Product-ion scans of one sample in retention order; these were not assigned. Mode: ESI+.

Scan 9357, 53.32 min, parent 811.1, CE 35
801.9/30 793.8/62 789.8/18 788.5/135 787.8/111 780.5/21 752.6/17 737.5/148 736.6/999 727.6/17
722.7/50 681.6/56 680.5/308 679.8/150 666.1/114 555.3/17 538.3/29 456.4/21 439.3/17 438.1/49
421.4/18 308.3/26

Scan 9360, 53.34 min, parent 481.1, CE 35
458.7/27 457.6/132 456.9/48 456.0/11 442.0/11 441.0/142 439.9/999 439.0/119 438.0/31

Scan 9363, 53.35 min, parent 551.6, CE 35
543.1/29 542.4/99 536.2/31 499.8/18 495.0/226 488.3/19 486.2/30 485.3/23 469.6/39 446.7/33
438.9/66 438.0/88 422.2/19 412.2/40 390.0/77 381.7/24 325.3/181 324.2/999 243.1/37 211.1/52
210.2/86 185.1/40

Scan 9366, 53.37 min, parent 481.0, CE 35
458.5/26 457.6/143 456.7/42 441.0/169 440.0/999 439.0/123 438.0/36

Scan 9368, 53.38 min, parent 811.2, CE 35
801.9/98 795.2/19 794.0/21 793.1/77 788.7/107 788.0/135 737.5/266 736.5/999 727.5/42 723.6/28
722.6/93 682.3/27 681.2/101 680.0/468 671.2/20 667.6/18 666.0/88 609.4/17 538.4/19 439.2/21
437.9/55 308.2/21

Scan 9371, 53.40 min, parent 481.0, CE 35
458.6/13 457.4/170 456.1/18 441.1/152 440.0/999 439.0/109 438.0/29

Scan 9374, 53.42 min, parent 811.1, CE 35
801.8/57 793.8/66 792.7/26 789.1/52 788.1/167 780.3/17 737.6/230 736.6/999 727.9/47 723.4/25
722.7/99 681.5/37 680.9/79 680.1/475 667.1/24 666.1/111 657.4/18 538.3/22 456.0/21 439.3/21
437.9/59 308.3/18

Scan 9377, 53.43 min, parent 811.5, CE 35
801.9/64 796.3/18 793.2/55 788.3/134 737.6/182 736.7/999 727.7/16 725.5/16 723.3/43 722.5/91
713.7/18 688.6/15 681.0/59 680.0/320 671.1/26 667.1/32 666.0/42 555.3/18 456.3/24 439.3/28
438.3/49 308.2/27

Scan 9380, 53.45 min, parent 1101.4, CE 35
1084.6/71 1083.6/244 1043.4/379 988.4/32 970.4/34 892.3/142 891.3/43 859.5/37 834.4/52 745.3/37
666.3/111 665.3/999 648.3/40 647.3/206 632.4/53 607.3/86 598.4/25 536.3/25 504.3/43 486.2/78
485.3/137 339.2/47

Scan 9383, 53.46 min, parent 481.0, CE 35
458.7/26 457.4/150 456.4/19 455.6/28 440.9/161 440.0/999 439.0/122 438.0/185

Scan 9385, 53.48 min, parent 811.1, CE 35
802.0/96 801.4/40 794.1/72 793.0/110 790.0/25 789.1/49 788.1/208 738.0/77 737.0/908 736.3/999
728.4/30 727.8/54 723.4/32 722.6/179 681.5/97 680.5/429 679.8/326 666.1/171 627.6/26 456.3/22
439.3/29 437.9/71

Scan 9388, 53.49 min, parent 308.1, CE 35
282.1/45 281.2/107 280.0/883 267.8/25 266.9/145 265.9/619 264.3/10 246.1/30 245.0/218 244.0/999
238.0/32 223.1/30 216.1/20 209.2/103 208.1/82 203.0/29 201.9/301 181.2/16 180.1/41 175.0/98

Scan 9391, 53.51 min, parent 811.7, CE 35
802.6/102 801.8/321 793.9/74 793.0/101 789.1/62 788.0/355 737.8/85 737.0/918 736.4/999 728.5/58
727.7/50 723.7/33 722.7/151 681.4/54 680.4/476 679.7/228 666.0/183 555.3/68 538.4/33 439.2/33
438.0/104 308.1/52

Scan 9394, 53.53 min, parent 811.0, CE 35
801.7/53 793.5/53 792.8/31 789.1/27 788.1/143 780.3/19 737.5/207 736.6/999 728.0/41 724.1/15
723.4/18 722.6/96 681.6/34 680.5/256 679.8/228 667.2/33 666.0/104 538.4/15 456.3/27 439.3/14
438.1/56 308.1/26

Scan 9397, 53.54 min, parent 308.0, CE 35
284.9/14 281.0/109 280.0/999 267.9/14 266.9/150 265.9/712 264.9/13 246.0/14 245.0/280 244.0/977
240.0/16 238.0/35 223.0/26 216.0/26 210.2/18 209.2/137 208.1/95 203.0/29 201.9/338 180.0/43
175.0/114

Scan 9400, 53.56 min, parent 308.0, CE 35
281.0/100 280.0/999 267.9/15 266.9/67 265.9/582 246.1/18 245.1/230 244.1/963 238.1/37 223.0/24
216.1/27 210.1/17 209.1/109 208.1/95 203.0/28 202.0/340 180.1/40 175.0/121

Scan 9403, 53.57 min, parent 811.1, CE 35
801.7/66 793.8/52 793.1/56 789.2/42 788.0/248 780.3/43 737.6/302 736.5/999 728.3/41 724.5/20
723.7/18 722.7/82 681.9/23 681.0/121 680.1/547 666.6/40 665.7/82 533.3/24 456.2/38 439.3/19
437.9/38 308.3/43

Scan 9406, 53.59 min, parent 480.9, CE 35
458.6/21 457.3/181 455.5/96 454.8/11 441.1/157 440.0/999 439.2/161 438.0/598

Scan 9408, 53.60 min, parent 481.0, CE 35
458.6/18 457.5/161 456.7/29 456.0/12 441.0/191 440.0/999 439.1/139 438.0/25

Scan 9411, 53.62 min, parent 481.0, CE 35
458.7/19 457.7/123 457.0/92 441.0/164 440.0/999 439.2/221 438.1/39

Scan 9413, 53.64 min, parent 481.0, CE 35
458.6/22 457.6/158 456.7/48 455.6/41 441.0/158 440.0/999 439.2/196 438.0/260

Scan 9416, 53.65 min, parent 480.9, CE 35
458.7/23 457.6/129 456.9/40 455.8/76 454.6/13 440.9/174 440.0/999 439.0/116 438.0/406

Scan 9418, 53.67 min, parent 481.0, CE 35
458.7/13 457.4/145 455.6/70 454.7/13 441.0/107 440.1/999 439.1/102 438.1/490

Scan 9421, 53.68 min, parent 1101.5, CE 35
1084.6/120 1083.5/218 1044.4/129 1043.4/314 893.6/35 892.3/119 891.3/33 859.4/37 834.5/34 745.4/32
666.2/250 665.2/999 648.3/68 647.3/241 632.2/45 607.2/48 536.2/49 514.3/34 504.3/45 486.2/80
485.2/142 339.1/57

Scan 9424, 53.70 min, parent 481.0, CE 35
458.7/18 457.6/140 456.7/76 441.0/153 440.0/999 439.1/120 438.1/15

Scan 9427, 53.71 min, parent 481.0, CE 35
458.6/18 457.5/167 456.4/26 441.0/147 440.0/999 439.0/114 438.1/67

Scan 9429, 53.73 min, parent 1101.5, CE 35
1084.6/93 1083.5/230 1044.5/34 1043.3/367 988.4/27 892.3/147 891.3/50 859.3/36 834.4/43 745.3/35
666.2/159 665.3/999 648.3/55 647.3/212 632.2/45 607.3/86 536.3/33 514.2/27 504.2/37 486.3/86
485.3/118 339.2/51

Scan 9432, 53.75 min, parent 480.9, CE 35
458.7/21 457.6/189 456.6/40 455.5/54 441.1/172 440.0/999 439.2/224 438.0/431

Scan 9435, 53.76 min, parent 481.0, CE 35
458.6/25 457.6/151 456.7/49 455.7/15 441.1/167 440.0/999 439.2/159 438.1/63

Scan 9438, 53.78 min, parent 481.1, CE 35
458.6/19 457.6/117 456.9/64 441.1/166 440.0/999 439.1/117 438.0/18

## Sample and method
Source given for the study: Lotus japonicus
Acquired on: LTQ-FT (Thermo Fisher Scientific)
Run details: tissue: leaf; organism: Lotus japonicus; ecotype: B-129
Data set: Metabolic profiling of flavonoids in Lotus japonicus
Accession: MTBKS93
